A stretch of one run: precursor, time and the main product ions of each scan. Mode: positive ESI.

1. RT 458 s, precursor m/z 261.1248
(84.943 100) | (156.811 92) | (172.856 88) | (217.983 86) | (164.901 81) | (241.021 75) | (197.920 73) | (235.922 73) | (183.088 72) | (88.903 70) | (149.014 70) | (199.047 70) | (201.057 70) | (259.051 70)

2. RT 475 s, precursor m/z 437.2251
(301.920 100) | (435.432 86) | (332.326 83) | (375.042 82) | (235.024 78) | (434.071 69) | (367.914 68) | (403.044 63) | (181.021 62) | (307.134 62) | (311.155 62) | (319.912 62) | (435.183 62) | (305.170 59)

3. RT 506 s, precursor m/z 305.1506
(117.134 100) | (246.025 98) | (280.029 97) | (283.910 90) | (147.976 86) | (259.016 86) | (245.898 85) | (229.983 81) | (231.989 79) | (235.907 78) | (220.006 76) | (229.042 76) | (197.889 74) | (199.995 72)

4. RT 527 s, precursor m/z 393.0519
(337.067 100) | (365.061 95) | (363.050 90) | (347.050 80) | (291.059 47) | (338.074 47) | (375.050 39) | (391.044 39) | (349.166 34) | (327.024 34) | (348.059 34) | (309.065 33) | (256.055 30) | (320.058 30)

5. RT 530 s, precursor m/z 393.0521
(365.066 100) | (347.055 94) | (337.063 88) | (391.041 74) | (363.038 70) | (155.011 44) | (277.099 41) | (288.996 41) | (375.048 40) | (342.976 37) | (334.918 35) | (118.944 34) | (301.094 34) | (58.998 32)

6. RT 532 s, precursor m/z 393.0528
(337.063 100) | (365.064 74) | (363.052 70) | (166.091 58) | (391.042 58) | (232.122 50) | (291.059 50) | (167.180 48) | (180.074 48) | (196.093 45) | (334.042 44) | (391.189 44) | (145.135 43) | (263.989 43)

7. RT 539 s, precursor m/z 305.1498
(226.984 100) | (227.959 90) | (229.038 87) | (265.891 85) | (182.938 83) | (267.005 83) | (272.139 83) | (184.030 82) | (287.071 82) | (201.128 80) | (247.876 80) | (183.086 77) | (260.884 77) | (263.902 77)

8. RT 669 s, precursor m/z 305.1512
(305.155 100) | (298.067 11) | (242.067 10) | (227.881 8) | (283.126 8) | (147.084 8) | (105.072 7) | (209.046 7) | (263.895 7) | (73.058 7) | (209.864 7) | (190.878 6) | (288.192 6) | (284.944 6)

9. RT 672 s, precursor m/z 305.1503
(238.890 100) | (294.900 90) | (100.077 84) | (156.094 84) | (133.100 81) | (259.013 79) | (172.932 76) | (268.128 76) | (285.020 76) | (58.048 71) | (84.036 71) | (182.174 71) | (267.086 71) | (277.132 71)

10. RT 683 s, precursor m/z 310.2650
(123.080 100) | (284.967 95) | (254.990 90) | (195.069 88) | (181.088 86) | (251.944 83) | (258.866 83) | (184.892 81) | (168.821 79) | (189.059 79) | (207.099 79) | (250.153 79) | (266.888 78) | (271.027 74)

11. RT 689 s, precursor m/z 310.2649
(310.268 100) | (243.919 6) | (144.054 6) | (267.708 6) | (253.178 5) | (146.939 5) | (308.227 5) | (141.116 5) | (282.255 5) | (158.972 5) | (277.212 5) | (153.085 4) | (147.048 4)

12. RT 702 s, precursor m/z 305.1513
(305.155 100) | (236.163 7) | (204.936 6) | (243.253 6) | (303.194 6) | (236.870 6) | (286.908 6) | (244.005 6) | (256.258 6) | (189.998 5) | (263.906 5) | (265.267 5) | (280.858 5) | (193.064 5)

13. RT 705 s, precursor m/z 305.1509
(305.155 100) | (257.264 9) | (291.131 7) | (205.076 7) | (167.078 7) | (66.907 7) | (261.183 7) | (302.668 7) | (287.060 6) | (196.071 6) | (65.887 6) | (286.922 6) | (303.122 6) | (263.918 6)

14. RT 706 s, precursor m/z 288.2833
(268.264 100) | (276.993 80) | (117.091 68) | (184.202 68) | (216.048 65) | (251.199 65) | (153.087 64) | (200.846 61) | (286.275 59) | (207.773 57) | (230.052 54) | (253.014 54) | (121.103 51) | (253.131 51)

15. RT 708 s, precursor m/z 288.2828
(286.270 100) | (268.258 89) | (185.122 27) | (150.058 26) | (257.040 26) | (161.200 25) | (271.128 24) | (207.873 23) | (152.023 23) | (245.871 23) | (135.077 22) | (144.989 21) | (167.075 21) | (217.862 21)

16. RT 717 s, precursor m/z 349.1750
(250.177 100) | (200.071 81) | (195.036 71) | (329.076 66) | (252.915 64) | (281.891 64) | (303.046 64) | (298.087 61) | (195.943 60) | (328.217 60) | (320.874 56) | (289.182 54) | (325.145 54) | (347.276 53)

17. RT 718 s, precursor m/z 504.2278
(148.039 100) | (149.041 43) | (277.172 36) | (216.023 35) | (234.033 34) | (268.093 33) | (197.146 32) | (382.118 32) | (120.050 30) | (495.705 29) | (253.204 27) | (163.155 26) | (184.887 26) | (218.045 25)

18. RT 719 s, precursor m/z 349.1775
(349.181 100) | (250.182 20) | (196.978 12) | (347.208 12) | (233.075 11) | (290.969 11) | (189.053 11) | (295.016 11) | (347.053 10) | (224.030 9) | (249.100 9) | (331.199 9) | (191.979 9) | (119.083 9)

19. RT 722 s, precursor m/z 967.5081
(213.123 100) | (526.241 30) | (393.209 22) | (411.218 21) | (639.346 15) | (312.186 14) | (211.022 13) | (595.290 13) | (872.683 12) | (383.227 11) | (551.233 11) | (849.351 11) | (313.159 10) | (527.109 10)

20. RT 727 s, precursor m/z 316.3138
(300.289 100) | (267.034 62) | (86.952 61) | (282.276 61) | (166.063 50) | (300.166 50) | (238.245 48) | (190.935 47) | (257.050 47) | (277.046 46) | (250.843 45) | (226.944 44) | (289.910 43) | (233.893 42)

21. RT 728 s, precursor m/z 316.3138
(300.296 100) | (282.278 85) | (298.204 61) | (201.868 60) | (270.254 53) | (255.953 52) | (105.946 51) | (247.115 51) | (106.088 49) | (247.237 49) | (298.984 49) | (191.948 46) | (198.957 46) | (304.016 46)

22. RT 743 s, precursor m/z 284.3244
(177.105 100) | (206.850 94) | (163.119 85) | (223.096 85) | (188.867 82) | (185.122 80) | (132.944 78) | (181.042 78) | (247.923 76) | (282.817 75) | (141.014 73) | (263.911 73) | (202.859 71) | (268.268 69)

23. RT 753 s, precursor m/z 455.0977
(455.103 100) | (300.072 81) | (152.069 31) | (437.099 25) | (153.072 22) | (453.320 21) | (318.084 19) | (299.060 18) | (301.077 18) | (317.072 16) | (122.068 15) | (154.091 14) | (267.971 14) | (111.109 13)

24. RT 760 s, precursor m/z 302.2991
(245.897 100) | (243.888 77) | (237.097 71) | (254.926 68) | (128.060 62) | (141.045 62) | (224.213 62) | (237.880 62) | (285.294 60) | (258.274 51) | (269.832 51) | (94.926 49) | (162.870 45) | (263.902 45)

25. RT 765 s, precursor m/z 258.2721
(256.298 100) | (152.904 61) | (186.816 61) | (181.109 56) | (189.867 51) | (207.876 45) | (240.807 44) | (249.112 44) | (215.112 41) | (148.100 40) | (174.906 39) | (132.824 39) | (163.898 33)

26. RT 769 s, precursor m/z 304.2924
(245.078 100) | (175.926 69) | (277.703 68) | (212.230 61) | (256.836 61) | (289.175 55) | (277.862 53) | (189.842 52) | (226.851 52) | (257.174 51) | (216.864 49) | (295.187 49) | (298.145 49) | (194.042 47)

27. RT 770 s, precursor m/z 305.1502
(212.235 100) | (245.075 90) | (247.131 75) | (188.012 60) | (93.076 59) | (303.278 54) | (262.230 53) | (112.847 52) | (245.894 52) | (289.159 49) | (229.051 48) | (246.084 48) | (280.855 48) | (282.915 48)

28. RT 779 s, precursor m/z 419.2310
(399.042 100) | (98.880 94) | (321.941 85) | (321.841 84) | (323.299 84) | (330.659 84) | (332.021 79) | (379.747 79) | (355.991 77) | (393.823 77) | (193.994 73) | (364.965 73) | (236.148 71) | (342.235 71)

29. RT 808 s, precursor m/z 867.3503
(453.166 100) | (454.170 29) | (455.165 13) | (437.196 6) | (800.889 5) | (405.159 4) | (455.947 4) | (456.158 4) | (382.272 4) | (418.069 3) | (454.907 3) | (451.521 3) | (456.828 3) | (407.651 3)

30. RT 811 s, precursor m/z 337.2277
(239.160 100) | (335.216 66) | (173.085 54) | (251.765 53) | (227.077 49) | (303.074 48) | (275.885 46) | (173.803 45) | (110.973 42) | (136.932 42) | (158.190 42) | (254.101 40) | (229.769 39) | (184.027 38)

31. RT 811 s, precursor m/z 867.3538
(453.168 100) | (454.169 37) | (455.173 12) | (437.190 6) | (651.096 4) | (216.938 3) | (309.203 3) | (327.148 3) | (299.809 3) | (301.143 3) | (452.950 3) | (336.929 3) | (217.745 2) | (323.354 2)

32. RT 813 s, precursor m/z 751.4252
(337.234 100) | (338.238 39) | (437.191 33) | (438.197 21) | (337.286 7) | (251.058 7) | (164.161 6) | (146.988 6) | (303.178 6) | (661.271 6) | (173.129 5) | (337.758 5) | (466.924 5) | (255.012 5)

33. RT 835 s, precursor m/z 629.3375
(258.769 100) | (268.979 89) | (243.080 87) | (563.458 87) | (331.930 85) | (590.961 85) | (610.252 85) | (239.167 81) | (543.293 81) | (159.117 80) | (627.388 80) | (270.277 78) | (395.147 76) | (336.147 74)

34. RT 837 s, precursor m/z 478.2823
(337.271 100) | (338.273 17) | (461.427 17) | (476.288 12) | (335.256 9) | (455.918 9) | (147.110 9) | (135.110 9) | (216.062 8) | (218.794 8) | (337.183 8) | (280.835 8) | (133.103 8) | (369.270 8)

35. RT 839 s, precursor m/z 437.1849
(421.355 100) | (435.186 62) | (435.261 55) | (383.311 50) | (415.225 46) | (155.011 45) | (255.122 41) | (358.371 41) | (337.278 40) | (197.844 39) | (288.089 39) | (354.227 39) | (381.758 39) | (323.932 37)

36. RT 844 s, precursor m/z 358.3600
(238.961 100) | (324.234 86) | (356.295 77) | (301.215 73) | (288.107 70) | (302.152 69) | (321.238 69) | (344.053 67) | (202.992 64) | (231.022 61) | (356.355 60) | (182.884 59) | (275.901 57) | (325.770 57)

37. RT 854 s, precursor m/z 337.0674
(337.072 100) | (107.099 8) | (265.051 8) | (278.064 8) | (295.813 8) | (334.306 8) | (145.044 7) | (261.160 7) | (179.036 7) | (236.133 7) | (303.215 7) | (335.159 7) | (125.098 7) | (177.967 7)

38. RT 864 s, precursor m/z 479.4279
(461.423 100) | (462.441 96) | (321.325 87) | (421.364 67) | (125.108 53) | (304.929 51) | (153.050 49) | (133.061 48) | (291.933 46) | (295.936 44) | (455.234 44) | (337.296 43) | (460.284 41) | (191.100 39)

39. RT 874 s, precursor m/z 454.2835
(313.271 100) | (454.290 51) | (436.279 32) | (282.278 18) | (314.276 16) | (216.063 14) | (173.082 12) | (393.235 10) | (437.282 9) | (292.842 6) | (217.078 6) | (415.272 6) | (163.149 6) | (198.047 6)

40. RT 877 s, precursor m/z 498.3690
(236.149 100) | (496.359 47) | (184.073 19) | (237.152 17) | (480.362 12) | (239.269 7) | (477.759 6) | (144.100 5) | (362.945 5) | (131.071 5) | (425.225 5) | (421.254 5) | (125.000 5) | (230.013 5)

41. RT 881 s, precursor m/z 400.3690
(311.294 100) | (312.293 54) | (397.328 31) | (165.054 27) | (342.887 26) | (352.671 21) | (328.084 20) | (398.355 20) | (315.258 19) | (323.135 19) | (342.998 19) | (356.066 19) | (350.827 19) | (180.178 18)

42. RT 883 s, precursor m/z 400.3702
(311.295 100) | (312.297 13) | (265.975 9) | (210.118 8) | (339.128 7) | (308.839 7) | (123.115 7) | (234.158 6) | (261.804 6) | (199.067 6) | (165.098 6) | (46.049 6) | (118.117 6) | (162.906 5)

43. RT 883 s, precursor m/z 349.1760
(347.181 100) | (212.789 67) | (310.194 61) | (247.006 47) | (336.162 44) | (190.869 43)

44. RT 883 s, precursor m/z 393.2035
(391.213 100) | (247.168 71) | (381.390 65) | (155.017 63) | (255.053 61) | (264.947 60) | (312.244 60) | (161.137 59) | (261.054 59) | (109.100 55) | (277.942 55) | (91.057 52) | (216.147 52) | (159.117 51)

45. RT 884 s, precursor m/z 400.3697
(311.292 100) | (312.299 24) | (102.884 11) | (305.730 10) | (215.092 10) | (242.168 10) | (116.111 10) | (356.693 10) | (396.192 10) | (385.087 9) | (397.332 9) | (109.098 9) | (235.134 8) | (308.104 8)

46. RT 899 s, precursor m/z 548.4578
(548.465 100) | (270.277 40) | (219.176 27) | (545.371 16) | (220.176 14) | (102.094 13) | (285.942 11) | (334.838 11) | (445.987 10) | (159.990 10) | (321.095 10) | (514.356 10) | (454.199 9) | (137.125 9)

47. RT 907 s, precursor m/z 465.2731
(299.071 100) | (208.963 83) | (443.880 81) | (369.945 75) | (372.837 75) | (151.043 73) | (306.695 72) | (245.226 70) | (129.051 69) | (457.055 69) | (320.148 67) | (327.299 67) | (423.370 67) | (187.080 66)

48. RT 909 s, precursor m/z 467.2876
(465.281 100) | (409.379 11) | (450.784 9) | (265.969 9) | (282.002 8) | (339.033 8) | (280.846 8) | (400.727 8) | (424.439 8) | (436.476 8) | (383.173 8) | (450.436 8) | (465.139 8) | (274.090 7)

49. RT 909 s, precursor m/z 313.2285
(217.129 100) | (251.115 100) | (227.809 88) | (201.939 84) | (164.020 78) | (209.133 71) | (111.084 66) | (242.960 64) | (106.084 62) | (189.015 60) | (298.194 60)

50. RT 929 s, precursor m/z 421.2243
(321.137 100) | (351.066 76) | (379.887 74) | (141.090 71) | (206.778 68) | (206.086 67) | (395.119 64) | (53.910 63) | (150.918 63) | (199.784 63) | (226.854 63) | (347.068 63) | (407.290 61) | (205.187 59)

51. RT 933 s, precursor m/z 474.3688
(236.149 100) | (456.371 40) | (218.139 34) | (313.265 32) | (318.220 27) | (439.280 27) | (373.029 25) | (412.389 25) | (144.102 23) | (327.900 23) | (403.236 23) | (267.012 23) | (314.259 23) | (237.154 22)

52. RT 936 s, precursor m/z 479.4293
(461.427 100) | (462.429 76) | (321.329 48) | (125.105 44) | (422.369 40) | (421.357 36) | (322.329 27) | (225.142 25) | (423.363 25) | (403.379 20) | (422.423 20) | (428.046 18) | (430.375 18) | (345.664 18)

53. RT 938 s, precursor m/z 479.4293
(461.427 100) | (321.326 59) | (462.426 53) | (225.141 51) | (322.331 45) | (421.368 44) | (125.111 39) | (422.362 35) | (177.869 26) | (461.195 24) | (477.376 24) | (406.194 24) | (193.128 22) | (325.224 22)

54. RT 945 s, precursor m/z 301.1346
(83.908 100) | (198.105 98) | (122.888 95) | (174.895 93) | (245.082 88) | (190.868 84) | (299.201 82) | (276.258 75) | (262.861 70) | (210.865 68) | (257.251 68) | (257.034 67) | (281.146 67) | (299.277 67)

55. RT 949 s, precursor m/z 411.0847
(379.372 100) | (285.253 93) | (321.138 93) | (174.977 89) | (147.121 88) | (381.154 86) | (349.164 82) | (173.131 81) | (326.295 81) | (234.954 77) | (369.191 77) | (210.147 75) | (248.808 75) | (384.468 75)

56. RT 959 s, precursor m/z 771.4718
(226.924 100) | (518.118 100) | (357.212 94) | (379.945 94) | (499.016 92) | (158.964 90) | (170.049 90) | (243.220 90) | (430.905 90) | (508.518 88) | (693.290 88) | (491.063 86) | (494.328 86) | (566.894 86)

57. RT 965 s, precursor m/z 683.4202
(186.082 100) | (679.056 100) | (185.076 95) | (457.314 87) | (628.126 87) | (380.201 86) | (346.209 84) | (317.886 82) | (443.288 80) | (625.077 80) | (681.501 80) | (199.098 77) | (473.826 77) | (560.417 77)

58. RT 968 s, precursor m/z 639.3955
(553.297 100) | (626.561 100) | (495.244 93) | (625.903 90) | (244.111 88) | (375.215 83) | (637.405 82) | (409.012 80) | (583.077 80) | (214.115 75) | (406.070 75) | (506.527 75) | (457.254 73) | (555.596 73)

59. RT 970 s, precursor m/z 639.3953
(553.294 100) | (396.774 91) | (382.187 88) | (391.212 86) | (237.109 82) | (618.198 82) | (637.371 78) | (587.559 77) | (172.872 75) | (226.956 75) | (554.985 75) | (186.082 72) | (213.104 72) | (300.949 72)

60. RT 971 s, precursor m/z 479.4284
(461.423 100) | (421.363 33) | (463.438 26) | (462.428 20) | (422.353 19) | (477.405 19) | (434.846 17) | (462.212 16) | (139.059 15) | (216.064 15) | (233.220 15) | (210.111 15) | (341.308 15) | (321.323 14)

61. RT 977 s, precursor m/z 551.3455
(465.248 100) | (425.204 81) | (199.091 64) | (377.718 58) | (491.349 58) | (175.132 55) | (323.739 54) | (217.102 50) | (259.119 50) | (171.068 49) | (186.155 49) | (216.100 49) | (358.700 49) | (436.970 49)

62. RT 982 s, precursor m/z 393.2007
(391.232 100) | (369.810 61) | (225.059 58) | (351.319 56) | (149.138 52) | (367.868 50) | (375.304 49) | (310.737 47) | (377.358 47) | (98.923 46) | (141.163 46) | (187.848 46) | (349.185 46) | (227.184 44)

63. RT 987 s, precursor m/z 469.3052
(409.383 100) | (142.938 83) | (266.963 75) | (173.079 71) | (184.068 71) | (394.966 71) | (152.148 70) | (449.412 64) | (466.392 64) | (393.856 62) | (411.334 62) | (258.175 61) | (331.221 61) | (383.193 61)

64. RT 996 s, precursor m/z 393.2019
(390.295 100) | (329.238 58) | (113.098 38) | (391.043 34) | (279.786 32) | (189.012 31) | (136.125 30) | (253.121 29) | (159.150 29) | (125.927 28) | (186.998 28) | (391.205 28) | (129.986 26) | (141.090 26)

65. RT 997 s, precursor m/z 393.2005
(329.240 100) | (390.298 97) | (391.271 92) | (391.218 82) | (159.002 81) | (166.114 73) | (117.070 68) | (168.896 65) | (73.031 64) | (337.151 62) | (323.045 60) | (373.340 60) | (265.216 58) | (124.082 57)

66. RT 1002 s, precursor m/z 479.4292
(479.435 100) | (461.426 47) | (463.433 26) | (421.359 24) | (422.362 16) | (462.436 15) | (226.141 12) | (225.140 9) | (239.161 9) | (197.137 8) | (170.096 8) | (403.355 8) | (205.082 8) | (173.076 8)

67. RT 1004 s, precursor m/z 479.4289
(479.436 100) | (461.427 50) | (462.430 28) | (225.138 25) | (421.352 15) | (477.316 13) | (125.105 10) | (422.350 9) | (423.378 9) | (226.142 9) | (464.440 9) | (249.127 7) | (281.977 6) | (373.358 6)

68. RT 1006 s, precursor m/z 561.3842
(521.367 100) | (559.480 49) | (540.995 39) | (372.139 37) | (286.272 36) | (433.234 36) | (102.054 35) | (507.347 34) | (255.129 32) | (310.951 32) | (461.969 32) | (502.280 32) | (176.931 31) | (489.983 31)

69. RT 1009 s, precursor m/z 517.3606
(515.432 100) | (514.324 87) | (497.261 82) | (226.950 76) | (238.134 75) | (515.352 75) | (503.423 70) | (193.089 66) | (378.910 58) | (251.183 55) | (410.119 55) | (415.745 54) | (482.285 54) | (383.001 52)

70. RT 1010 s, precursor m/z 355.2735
(353.264 100) | (313.313 53) | (204.777 45) | (255.947 45) | (166.995 44) | (313.163 42) | (308.901 42) | (245.045 41) | (344.031 41) | (114.059 40) | (307.748 40) | (137.009 39) | (271.978 39) | (66.044 38)

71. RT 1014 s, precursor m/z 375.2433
(174.109 100) | (191.188 87) | (307.247 87) | (212.203 81) | (315.159 81) | (359.850 79) | (309.205 78) | (210.129 75) | (177.161 73) | (252.197 69) | (265.199 69) | (373.201 66) | (238.168 64) | (351.431 64)

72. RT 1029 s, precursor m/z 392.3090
(221.178 100) | (177.118 50) | (290.202 48) | (276.182 45) | (250.179 38) | (278.207 38) | (390.063 37) | (200.899 34) | (389.270 34) | (222.178 34) | (238.181 32) | (320.663 32) | (192.139 31) | (236.157 31)

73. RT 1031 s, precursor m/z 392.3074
(178.118 100) | (262.171 81) | (229.211 79) | (122.062 74) | (167.031 74) | (250.188 71) | (206.141 70) | (221.172 69) | (185.100 64) | (143.088 62) | (238.180 61) | (341.234 61) | (388.340 61) | (388.148 60)

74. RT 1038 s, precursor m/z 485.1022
(419.193 100) | (258.155 93) | (48.017 88) | (481.271 85) | (169.046 83) | (367.345 80) | (129.984 77) | (478.807 73) | (415.359 72) | (441.282 68) | (404.843 67) | (482.254 67) | (482.305 67) | (149.138 65)

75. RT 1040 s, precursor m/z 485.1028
(483.289 100) | (423.353 79) | (441.291 78) | (483.321 78) | (377.252 66) | (410.203 64) | (306.029 62) | (482.270 62) | (275.022 59) | (136.962 58) | (226.956 57) | (357.354 54) | (359.344 54) | (371.707 54)

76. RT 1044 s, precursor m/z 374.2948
(374.299 100) | (305.154 31) | (187.954 24) | (317.215 21) | (305.117 19) | (337.198 18) | (372.179 17) | (207.073 16) | (46.935 16) | (245.232 16) | (283.256 16) | (326.082 16) | (300.052 16) | (305.256 16)

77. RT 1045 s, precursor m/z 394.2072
(149.021 100) | (394.211 92) | (355.219 46) | (58.054 42) | (175.106 41) | (354.964 41) | (70.054 40) | (181.951 40) | (209.869 40) | (177.164 38) | (189.151 31) | (271.148 31) | (138.987 30) | (208.169 30)

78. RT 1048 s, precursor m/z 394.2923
(235.160 100) | (392.311 92) | (392.239 87) | (173.078 86) | (329.258 86) | (151.025 83) | (150.024 81) | (174.129 81) | (277.151 79) | (341.774 79) | (375.310 79) | (172.989 78) | (206.812 78) | (281.181 75)

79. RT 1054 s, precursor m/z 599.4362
(157.861 100) | (294.933 98) | (377.187 92) | (561.220 92) | (527.441 87) | (596.605 87) | (252.880 85) | (451.297 85) | (479.325 85) | (115.088 83) | (536.144 83) | (283.242 81) | (158.974 79) | (432.272 79)

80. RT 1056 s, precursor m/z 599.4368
(527.927 100) | (341.212 86) | (128.947 83) | (513.119 78) | (421.266 76) | (158.958 75) | (238.002 75) | (546.964 75) | (185.043 73) | (255.234 73) | (554.170 71) | (564.346 71) | (169.212 69) | (539.366 69)

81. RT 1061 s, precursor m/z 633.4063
(226.946 100) | (362.927 78) | (158.964 73) | (631.111 60) | (430.923 42) | (381.199 37) | (587.419 37) | (319.086 37) | (630.376 36) | (631.481 34) | (599.383 33) | (337.274 31) | (499.171 31) | (294.935 30)

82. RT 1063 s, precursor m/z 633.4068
(633.416 100) | (362.931 16) | (631.095 13) | (631.186 13) | (615.583 11) | (357.161 10) | (430.915 10) | (375.153 9) | (543.339 9) | (574.844 9) | (528.750 9) | (158.958 9) | (226.954 8) | (584.047 8)

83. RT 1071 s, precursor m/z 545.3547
(507.382 100) | (202.950 84) | (276.160 83) | (345.891 74) | (508.369 72) | (508.425 71) | (534.838 71) | (364.841 67) | (541.820 67) | (503.353 65) | (506.972 64) | (406.360 62) | (413.218 62) | (109.102 61)

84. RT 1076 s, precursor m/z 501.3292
(501.335 100) | (226.949 31) | (456.343 12) | (294.945 11) | (395.752 9) | (499.148 9) | (351.703 9) | (348.107 8) | (477.719 8) | (101.874 8) | (131.011 8) | (200.811 8) | (225.005 8) | (300.883 8)

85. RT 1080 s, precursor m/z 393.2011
(125.134 100) | (377.323 77) | (269.187 76) | (211.146 48) | (391.314 45) | (253.192 44) | (311.242 43) | (335.279 38) | (325.250 34) | (251.179 33) | (271.206 33) | (199.146 33) | (269.232 30) | (223.147 29)

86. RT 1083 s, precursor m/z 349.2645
(346.705 100) | (347.179 76) | (211.079 71) | (279.313 71) | (340.352 66) | (286.107 64) | (324.359 64) | (283.014 62) | (298.248 62) | (346.764 62) | (203.049 61) | (95.968 60) | (177.007 60) | (234.767 60)

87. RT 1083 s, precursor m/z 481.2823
(479.436 100) | (355.222 97) | (461.428 88) | (421.355 70) | (356.228 40) | (478.337 27) | (170.088 27) | (454.699 26) | (151.152 25) | (173.081 24) | (462.432 24) | (375.257 23) | (372.459 22) | (438.399 22)

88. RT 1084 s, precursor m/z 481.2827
(479.437 100) | (461.426 31) | (479.333 17) | (355.217 17) | (445.277 15) | (421.361 14) | (225.143 12) | (423.363 11) | (356.219 11) | (462.425 10) | (349.018 9) | (390.323 8) | (422.367 8) | (349.293 8)

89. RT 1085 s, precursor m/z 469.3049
(467.297 100) | (467.789 82) | (265.962 69) | (226.950 44) | (177.169 31) | (243.179 29) | (267.809 29) | (459.274 29) | (467.375 29) | (256.830 27) | (325.184 27) | (200.930 26) | (329.231 26) | (146.067 25)

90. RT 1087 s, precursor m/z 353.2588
(349.184 100) | (350.188 59) | (351.187 44) | (346.882 19) | (319.294 16) | (287.202 14) | (180.870 14) | (311.322 14) | (349.366 13) | (286.210 13) | (315.157 13) | (323.152 13) | (314.968 13) | (158.946 12)

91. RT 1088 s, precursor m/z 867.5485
(436.343 100) | (540.382 53) | (441.294 49) | (186.899 43) | (427.246 42) | (226.949 41) | (264.923 41) | (546.447 41) | (546.326 40) | (433.299 38) | (433.452 38) | (865.662 38) | (118.118 37) | (321.811 37)

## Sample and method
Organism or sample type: Peltigera hymenina (lichen)
Acquired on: maXis
Study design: Surface scrapes from 110 spots of a single Peltigera lichen piece were extracted and analysed by LC-MS/MS to map small molecules and assign them to the microbial producers. The runs are spatial samples of one specimen, with no treatment groups.
Preparation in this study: Lichen surface scraped with a needle, extracted with organic solvent (50:50 acetonitrile/water), analysed by UHPLC on a C18 column with Maxis Q-TOF, positive ESI, data-dependent MS/MS.
Material: lichen surface scrape
Extract: 50:50 acetonitrile/water
Method: UHPLC C18, Maxis Q-TOF, positive ESI
Title: Peltigera sp Lichen Average Surface Scrape
MassIVE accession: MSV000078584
